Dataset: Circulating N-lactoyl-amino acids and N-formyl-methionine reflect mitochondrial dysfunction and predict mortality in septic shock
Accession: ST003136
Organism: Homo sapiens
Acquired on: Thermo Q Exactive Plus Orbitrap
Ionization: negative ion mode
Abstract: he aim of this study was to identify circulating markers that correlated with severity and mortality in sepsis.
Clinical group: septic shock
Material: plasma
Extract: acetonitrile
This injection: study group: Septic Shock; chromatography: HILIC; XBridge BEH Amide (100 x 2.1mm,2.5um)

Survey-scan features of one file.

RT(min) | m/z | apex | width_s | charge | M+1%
1.45 | 121.030 | 8.1e5 | 7 | - | -
1.45 | 132.868 | 8.0e5 | 7 | - | -
1.45 | 317.161 | 6.0e5 | 5 | - | -
1.45 | 185.155 | 5.8e5 | 7 | - | -
1.45 | 433.040 | 5.7e5 | 5 | - | -
1.45 | 134.865 | 5.4e5 | 7 | - | -
1.45 | 225.060 | 5.3e5 | 7 | - | -
1.45 | 201.077 | 5.0e5 | 5 | - | -
1.45 | 419.208 | 4.0e5 | 5 | - | -
1.45 | 183.103 | 3.1e5 | 6 | - | -
1.45 | 136.863 | 2.7e5 | 7 | - | -
1.45 | 266.009 | 2.7e5 | 6 | - | -
1.45 | 291.125 | 2.6e5 | 5 | - | -
1.45 | 178.087 | 2.6e5 | 4 | - | -
1.45 | 435.038 | 2.5e5 | 5 | - | -
1.45 | 211.098 | 2.3e5 | 5 | - | -
1.45 | 341.233 | 2.3e5 | 6 | - | -
1.45 | 232.561 | 2.2e5 | 5 | - | -
1.45 | 259.119 | 2.1e5 | 6 | - | -
1.45 | 243.124 | 2.0e5 | 5 | - | -
1.45 | 296.231 | 1.9e5 | 5 | - | -
1.45 | 209.082 | 1.9e5 | 7 | - | -
1.45 | 237.077 | 1.8e5 | 6 | - | -
1.45 | 357.156 | 1.7e5 | 5 | - | -
1.45 | 389.182 | 1.7e5 | 6 | - | -
1.45 | 343.140 | 1.6e5 | 5 | - | -
1.45 | 311.096 | 1.6e5 | 7 | - | -
1.45 | 301.166 | 1.5e5 | 5 | - | -
1.45 | 341.176 | 1.5e5 | 5 | - | -
1.45 | 258.044 | 1.4e5 | 5 | - | -
1.45 | 287.150 | 1.4e5 | 10 | - | -
1.45 | 97.066 | 1.3e5 | 6 | - | -
1.45 | 345.192 | 1.3e5 | 5 | - | -
1.45 | 139.076 | 1.3e5 | 5 | - | -
1.45 | 343.177 | 1.2e5 | 7 | - | -
1.45 | 341.161 | 1.1e5 | 13 | - | -
1.45 | 355.249 | 1.1e5 | 6 | - | -
1.45 | 333.156 | 1.1e5 | 10 | - | -
1.45 | 315.181 | 1.1e5 | 6 | - | -
1.45 | 576.472 | 8.0e4 | 6 | - | -
1.47 | 255.197 | 7.1e5 | 5 | - | -
1.47 | 433.223 | 7.0e5 | 6 | 1 | 23
1.47 | 142.051 | 6.4e5 | 7 | - | -
1.47 | 225.070 | 5.3e5 | 8 | 2 | 22
1.47 | 249.094 | 4.5e5 | 7 | - | -
1.47 | 892.608 | 4.0e5 | 5 | - | -
1.47 | 329.161 | 3.9e5 | 5 | - | -
1.47 | 259.155 | 3.8e5 | 6 | - | -
1.47 | 345.156 | 3.7e5 | 6 | - | -
1.47 | 303.145 | 3.4e5 | 5 | - | -
1.47 | 329.176 | 3.3e5 | 6 | - | -
1.47 | 267.197 | 2.9e5 | 7 | - | -
1.47 | 359.187 | 2.8e5 | 5 | - | -
1.47 | 852.614 | 2.6e5 | 5 | 1 | 33
1.47 | 178.992 | 2.6e5 | 6 | - | -
1.47 | 389.197 | 2.5e5 | 6 | - | -
1.47 | 283.192 | 2.4e5 | 10 | - | -
1.47 | 387.203 | 2.3e5 | 6 | - | -
1.47 | 317.197 | 2.1e5 | 5 | - | -
1.47 | 257.140 | 2.0e5 | 5 | - | -
1.47 | 375.203 | 1.9e5 | 6 | - | -
1.47 | 305.161 | 1.4e5 | 6 | - | -
1.47 | 269.139 | 1.2e5 | 13 | - | -
1.47 | 319.176 | 1.1e5 | 6 | - | -
1.47 | 401.218 | 1.1e5 | 7 | - | -
1.47 | 147.020 | 8.9e4 | 6 | - | -
1.49 | 179.108 | 8.7e5 | 9 | 1 | 13
1.49 | 271.228 | 6.8e5 | 8 | 1 | 21
1.49 | 222.090 | 6.3e5 | 5 | - | -
1.49 | 376.098 | 4.2e5 | 7 | - | -
1.49 | 254.073 | 3.4e5 | 12 | - | -
1.49 | 331.192 | 2.7e5 | 6 | - | -
1.49 | 423.240 | 2.1e5 | 7 | - | -
1.49 | 370.235 | 1.9e5 | 5 | - | -
1.49 | 121.066 | 1.7e5 | 8 | - | -
1.49 | 271.192 | 1.7e5 | 9 | - | -
1.49 | 826.597 | 1.5e5 | 5 | - | -
1.49 | 426.298 | 1.4e5 | 5 | - | -
1.49 | 452.314 | 1.2e5 | 5 | - | -
1.51 | 236.106 | 8.6e5 | 6 | - | -
1.51 | 221.155 | 6.8e5 | 8 | 1 | 15
1.51 | 241.181 | 6.1e5 | 8 | - | -
1.51 | 162.020 | 5.1e5 | 7 | - | -
1.51 | 593.479 | 4.4e5 | 8 | 1 | 38
1.51 | 772.529 | 4.0e5 | 5 | - | -
1.51 | 838.561 | 3.6e5 | 5 | 1 | 46
1.51 | 197.082 | 3.6e5 | 8 | - | -
1.51 | 196.025 | 3.6e5 | 7 | - | -
1.51 | 200.039 | 3.4e5 | 7 | - | -
1.51 | 309.171 | 3.3e5 | 8 | - | -
1.51 | 191.108 | 2.8e5 | 12 | - | -
1.51 | 595.495 | 2.8e5 | 8 | 1 | 40
1.51 | 823.561 | 2.7e5 | 7 | - | -
1.51 | 342.204 | 2.6e5 | 5 | - | -
1.51 | 209.118 | 2.6e5 | 7 | - | -
1.51 | 591.463 | 2.4e5 | 9 | 1 | 42
1.51 | 220.147 | 2.3e5 | 5 | - | -
1.51 | 219.114 | 2.1e5 | 5 | - | -
1.51 | 297.207 | 1.6e5 | 9 | - | -
1.51 | 285.207 | 1.6e5 | 13 | - | -
1.51 | 473.364 | 1.5e5 | 7 | - | -
1.51 | 404.209 | 1.4e5 | 5 | - | -
1.51 | 851.595 | 1.2e5 | 9 | - | -
1.51 | 181.124 | 1.2e5 | 7 | - | -
1.51 | 93.035 | 8.3e4 | 5 | - | -
1.51 | 398.266 | 8.2e4 | 5 | - | -
1.53 | 748.529 | 9.0e5 | 5 | 1 | 40
1.53 | 110.036 | 8.9e5 | 9 | - | -
1.53 | 750.544 | 7.0e5 | 5 | 1 | 44
1.53 | 722.514 | 6.6e5 | 5 | - | -
1.53 | 239.165 | 6.3e5 | 6 | - | -
1.53 | 774.544 | 5.2e5 | 6 | 1 | 53
1.53 | 231.076 | 4.7e5 | 6 | - | -
1.53 | 216.063 | 4.6e5 | 7 | - | -
1.53 | 292.102 | 4.3e5 | 6 | - | -
1.53 | 814.561 | 3.4e5 | 7 | 1 | 39
1.53 | 790.537 | 3.4e5 | 5 | - | -
1.53 | 163.077 | 3.1e5 | 10 | - | -
1.53 | 173.072 | 2.6e5 | 8 | - | -
1.53 | 127.028 | 2.5e5 | 6 | - | -
1.53 | 340.188 | 2.4e5 | 5 | - | -
1.53 | 147.118 | 2.4e5 | 7 | - | -
1.53 | 776.559 | 2.2e5 | 5 | - | -
1.53 | 255.008 | 2.2e5 | 9 | - | -
1.53 | 445.333 | 2.2e5 | 8 | - | -
1.53 | 152.986 | 1.5e5 | 7 | - | -
1.53 | 825.579 | 1.4e5 | 7 | - | -
1.53 | 257.212 | 1.2e5 | 7 | - | -
1.53 | 90.845 | 8.7e4 | 5 | - | -
1.53 | 830.593 | 8.3e4 | 5 | - | -
1.53 | 199.007 | 7.7e4 | 5 | - | -
1.55 | 799.561 | 8.8e5 | 8 | 1 | 48
1.55 | 766.540 | 6.6e5 | 5 | 1 | 52
1.55 | 425.255 | 4.1e5 | 8 | 1 | 26
1.55 | 738.508 | 3.7e5 | 5 | - | -
1.55 | 429.301 | 3.6e5 | 6 | - | -
1.55 | 742.541 | 2.7e5 | 6 | - | -
1.55 | 363.218 | 2.1e5 | 6 | - | -
1.55 | 349.123 | 2.0e5 | 7 | - | -
1.55 | 827.595 | 2.0e5 | 10 | 1 | 42
1.55 | 146.926 | 1.3e5 | 13 | - | -
1.55 | 171.012 | 1.2e5 | 6 | - | -
1.55 | 162.023 | 1.1e5 | 5 | - | -
1.55 | 338.144 | 1.0e5 | 5 | - | -
1.55 | 162.056 | 9.7e4 | 5 | - | -
1.55 | 195.992 | 9.0e4 | 6 | - | -
1.57 | 279.614 | 7.6e5 | 6 | 2 | 32
1.57 | 247.072 | 5.6e5 | 6 | 2 | 22
1.57 | 215.165 | 5.0e5 | 6 | - | -
1.57 | 239.033 | 3.5e5 | 6 | - | -
1.57 | 135.056 | 2.2e5 | 10 | - | -
1.57 | 149.097 | 2.0e5 | 6 | - | -
1.57 | 313.202 | 1.8e5 | 9 | - | -
1.57 | 246.008 | 1.6e5 | 8 | - | -
1.59 | 271.069 | 7.9e5 | 3 | - | -
1.59 | 227.997 | 7.2e5 | 6 | - | -
1.59 | 155.108 | 6.3e5 | 7 | - | -
1.59 | 84.009 | 5.9e5 | 5 | - | -
1.59 | 313.239 | 4.5e5 | 5 | - | -
1.59 | 299.186 | 4.2e5 | 5 | - | -
1.59 | 445.191 | 4.2e5 | 7 | 1 | 22
1.59 | 194.046 | 3.8e5 | 3 | - | -
1.59 | 315.254 | 3.3e5 | 5 | - | -
1.59 | 227.166 | 3.0e5 | 6 | - | -
1.59 | 199.098 | 2.9e5 | 6 | - | -
1.59 | 121.102 | 2.1e5 | 5 | - | -
1.59 | 243.197 | 2.1e5 | 9 | - | -
1.59 | 273.098 | 1.7e5 | 9 | - | -
1.59 | 440.059 | 1.7e5 | 5 | - | -
1.59 | 269.176 | 1.7e5 | 8 | - | -
1.59 | 790.562 | 1.4e5 | 6 | - | -
1.59 | 336.158 | 1.4e5 | 8 | - | -
1.59 | 183.066 | 1.3e5 | 9 | - | -
1.59 | 325.202 | 1.3e5 | 10 | - | -
1.59 | 355.177 | 1.0e5 | 8 | - | -
1.59 | 265.089 | 1.0e5 | 9 | - | -
1.59 | 189.052 | 9.7e4 | 9 | - | -
1.59 | 109.029 | 7.9e4 | 9 | - | -
1.59 | 99.008 | 7.3e4 | 9 | - | -
1.59 | 792.575 | 5.7e4 | 12 | - | -
1.61 | 221.083 | 8.9e5 | 8 | - | -
1.61 | 96.021 | 8.9e5 | 3 | - | -
1.61 | 183.103 | 8.8e5 | 5 | - | -
1.61 | 449.218 | 8.3e5 | 5 | 1 | 30
1.61 | 761.581 | 7.6e5 | 6 | 1 | 44
1.61 | 255.080 | 7.2e5 | 5 | 2 | 27
1.61 | 98.025 | 7.2e5 | 7 | - | -
1.61 | 759.566 | 7.0e5 | 5 | 1 | 58
1.61 | 187.049 | 6.7e5 | 3 | - | -
1.61 | 352.152 | 5.8e5 | 3 | - | -
1.61 | 128.035 | 5.7e5 | 6 | - | -
1.61 | 205.135 | 5.2e5 | 5 | - | -
1.61 | 373.112 | 5.0e5 | 3 | - | -
1.61 | 311.223 | 4.5e5 | 5 | - | -
1.61 | 211.134 | 4.4e5 | 6 | - | -
1.61 | 149.024 | 4.3e5 | 5 | - | -
1.61 | 253.145 | 4.2e5 | 5 | - | -
1.61 | 82.017 | 4.2e5 | 3 | - | -
1.61 | 435.239 | 4.1e5 | 5 | - | -
1.61 | 113.012 | 3.9e5 | 3 | - | -
